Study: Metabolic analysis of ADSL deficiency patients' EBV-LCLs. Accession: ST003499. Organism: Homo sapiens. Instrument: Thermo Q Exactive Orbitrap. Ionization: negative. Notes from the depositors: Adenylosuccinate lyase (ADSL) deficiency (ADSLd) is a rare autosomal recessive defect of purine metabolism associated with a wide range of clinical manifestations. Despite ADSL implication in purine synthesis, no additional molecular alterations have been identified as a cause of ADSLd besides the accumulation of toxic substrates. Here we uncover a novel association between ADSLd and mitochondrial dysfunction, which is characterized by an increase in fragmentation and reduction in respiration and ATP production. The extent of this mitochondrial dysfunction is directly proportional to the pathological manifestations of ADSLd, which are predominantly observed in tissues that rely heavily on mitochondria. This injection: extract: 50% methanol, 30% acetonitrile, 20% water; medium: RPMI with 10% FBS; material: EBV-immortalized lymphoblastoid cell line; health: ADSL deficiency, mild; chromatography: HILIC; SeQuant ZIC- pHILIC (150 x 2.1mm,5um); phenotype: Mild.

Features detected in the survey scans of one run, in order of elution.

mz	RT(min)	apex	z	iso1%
122.968	0.16	1.9e5	-	-
105.936	0.22	2.8e5	-	-
80.917	0.22	2.1e5	-	-
219.143	0.27	6.2e4	-	-
85.030	0.29	3.9e5	-	-
125.900	0.37	8.3e4	-	-
141.924	0.39	5.0e4	-	-
94.992	0.44	4.2e4	-	-
117.929	0.50	3.5e5	-	-
219.161	0.50	4.4e4	-	-
147.066	0.52	4.7e4	-	-
105.936	0.54	3.1e5	-	-
80.917	0.54	2.6e5	-	-
73.030	0.56	4.7e5	-	-
80.917	0.69	2.3e5	-	-
116.934	0.71	5.7e4	-	-
76.970	0.76	2.1e5	-	-
194.869	0.78	7.8e4	-	-
173.957	0.84	1.7e5	-	-
110.000	0.88	9.4e4	-	-
254.882	0.88	8.6e4	-	-
167.852	0.90	1.4e5	-	-
196.867	0.90	7.6e4	-	-
176.817	0.90	5.3e4	-	-
222.765	0.92	7.1e4	-	-
178.815	0.95	6.8e4	-	-
156.943	0.97	9.2e4	-	-
214.833	0.99	5.3e4	-	-
171.078	1.01	4.2e4	-	-
232.925	1.05	1.8e5	-	-
219.207	1.05	4.5e4	-	-
103.999	1.07	5.1e5	-	-
78.919	1.07	2.1e5	-	-
171.848	1.07	7.4e4	-	-
209.091	1.07	4.7e4	-	-
417.976	1.07	4.7e4	-	-
219.190	1.07	4.3e4	-	-
154.947	1.09	2.1e5	-	-
219.160	1.09	4.2e4	-	-
169.850	1.11	1.9e5	-	-
219.209	1.14	5.6e4	-	-
219.144	1.14	4.6e4	-	-
80.917	1.16	2.7e5	-	-
142.051	1.16	9.8e4	-	-
283.119	1.16	4.4e4	-	-
239.093	1.16	4.4e4	-	-
114.936	1.18	1.0e5	-	-
386.183	1.18	8.0e4	-	-
175.061	1.18	6.8e4	-	-
243.088	1.18	6.5e4	-	-
225.077	1.18	5.5e4	-	-
189.077	1.18	4.5e4	-	-
143.916	1.20	3.2e5	-	-
94.982	1.20	7.4e4	-	-
281.140	1.20	6.5e4	-	-
136.892	1.20	6.3e4	-	-
240.088	1.20	5.6e4	-	-
801.569	1.22	1.2e5	-	-
305.176	1.22	6.2e4	-	-
771.520	1.22	6.0e4	-	-
810.531	1.24	3.8e5	1	49
859.536	1.24	3.7e5	1	64
840.577	1.24	3.4e5	1	38
489.278	1.24	2.1e5	-	-
857.521	1.24	2.1e5	1	67
393.769	1.24	1.8e5	2	57
745.505	1.24	1.7e5	-	-
842.594	1.24	1.7e5	1	40
465.305	1.24	1.7e5	-	-
666.061	1.24	1.6e5	1	42
802.565	1.24	1.4e5	-	-
784.516	1.24	1.0e5	-	-
832.514	1.24	1.0e5	-	-
881.521	1.24	9.1e4	-	-
873.551	1.24	8.4e4	-	-
826.562	1.24	7.7e4	-	-
799.551	1.24	6.9e4	-	-
330.172	1.24	6.4e4	-	-
773.535	1.26	5.3e5	-	-
833.521	1.26	3.6e5	-	-
469.285	1.26	2.6e5	-	-
421.227	1.26	2.6e5	-	-
535.284	1.26	2.4e5	1	32
758.499	1.26	2.2e5	1	41
719.490	1.26	1.5e5	-	-
513.311	1.26	1.3e5	-	-
671.468	1.26	1.2e5	-	-
800.549	1.26	1.1e5	-	-
808.514	1.26	1.1e5	-	-
557.337	1.26	7.9e4	-	-
764.523	1.28	4.9e5	1	53
776.559	1.28	4.1e5	1	46
425.259	1.28	3.9e5	1	22
673.482	1.28	3.4e5	1	43
441.254	1.28	3.2e5	-	-
732.483	1.28	2.5e5	-	-
645.452	1.28	2.2e5	-	-
699.499	1.28	1.6e5	1	43
387.185	1.28	1.2e5	-	-
556.449	1.28	1.1e5	-	-
